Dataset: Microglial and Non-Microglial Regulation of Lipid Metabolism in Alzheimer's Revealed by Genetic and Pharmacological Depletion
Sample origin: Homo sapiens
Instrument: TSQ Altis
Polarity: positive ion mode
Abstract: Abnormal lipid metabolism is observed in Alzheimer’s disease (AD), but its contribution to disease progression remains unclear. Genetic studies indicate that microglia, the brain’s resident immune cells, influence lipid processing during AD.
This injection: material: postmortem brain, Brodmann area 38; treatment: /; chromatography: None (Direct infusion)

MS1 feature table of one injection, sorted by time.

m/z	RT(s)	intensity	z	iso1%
621.2	359	4.2e5	-	-
627.4	359	3.6e5	-	-
660.0	359	3.5e5	-	-
658.7	359	3.2e5	-	-
715.4	359	3.2e5	-	-
838.0	359	2.9e5	-	-
984.1	359	2.8e5	-	-
665.2	360	4.2e5	-	-
870.6	360	3.8e5	-	-
709.7	360	3.5e5	-	-
642.4	360	3.3e5	-	-
633.0	360	3.3e5	-	-
684.0	360	3.3e5	-	-
718.1	360	3.1e5	-	-
719.7	360	2.9e5	-	-
673.8	361	3.2e5	-	-
715.0	361	2.9e5	-	-
664.6	362	4.2e5	-	-
810.9	362	3.2e5	-	-
604.2	362	2.9e5	-	-
998.5	362	3.8e5	-	-
685.9	362	3.2e5	-	-
702.9	362	2.9e5	-	-
611.9	362	2.8e5	-	-
675.9	363	3.3e5	-	-
990.1	363	3.1e5	1	86
746.1	363	3.0e5	-	-
706.3	363	2.8e5	-	-
724.5	364	6.5e5	-	-
751.7	364	6.4e5	-	-
806.4	364	4.6e5	-	-
635.3	364	4.1e5	-	-
664.5	364	4.1e5	-	-
961.9	364	3.7e5	-	-
872.0	364	2.8e5	-	-
928.8	365	5.8e5	-	-
674.6	365	4.6e5	-	-
627.2	365	4.2e5	-	-
901.9	365	3.3e5	-	-
612.4	365	3.3e5	-	-
803.9	365	3.2e5	-	-
780.0	366	7.8e5	-	-
704.7	366	5.1e5	-	-
661.2	366	3.5e5	-	-
641.9	366	3.1e5	-	-
610.3	366	3.0e5	-	-
617.3	366	2.8e5	-	-
714.6	366	4.0e5	-	-
655.5	366	3.9e5	-	-
662.7	366	3.1e5	-	-
676.3	366	3.1e5	-	-
641.7	366	3.0e5	-	-
724.2	367	5.2e5	-	-
615.7	367	4.3e5	-	-
958.1	367	3.1e5	-	-
715.7	367	3.1e5	-	-
641.0	367	2.9e5	-	-
975.2	368	3.7e5	1	55
703.5	368	3.3e5	-	-
702.5	368	3.3e5	-	-
704.4	368	3.2e5	-	-
628.8	368	3.1e5	-	-
933.1	368	2.9e5	-	-
638.9	369	4.1e5	-	-
903.6	369	3.3e5	-	-
629.1	369	3.0e5	-	-
911.4	369	2.8e5	-	-
718.8	370	4.4e5	-	-
657.7	370	3.4e5	-	-
834.2	370	3.2e5	-	-
605.0	370	4.1e5	-	-
638.4	370	3.9e5	1	64
709.5	370	3.8e5	-	-
904.9	370	3.2e5	-	-
855.2	370	2.9e5	-	-
749.3	371	3.9e5	-	-
636.0	371	3.7e5	-	-
914.5	371	3.4e5	-	-
618.1	371	3.0e5	-	-
703.0	372	4.9e5	-	-
703.9	372	3.9e5	-	-
714.9	372	2.8e5	-	-
722.3	373	5.1e5	-	-
749.8	373	3.7e5	-	-
836.2	373	3.7e5	-	-
619.1	373	3.5e5	-	-
772.3	373	3.3e5	-	-
716.4	373	3.1e5	-	-
822.2	374	4.5e5	-	-
757.3	374	3.9e5	-	-
832.0	374	3.4e5	-	-
700.7	374	3.2e5	-	-
899.1	374	2.9e5	-	-
956.6	374	2.9e5	-	-
880.9	374	2.8e5	-	-
943.7	374	5.5e5	-	-
733.5	374	4.7e5	-	-
689.5	374	4.0e5	-	-
943.1	374	3.3e5	-	-
842.3	374	3.3e5	-	-
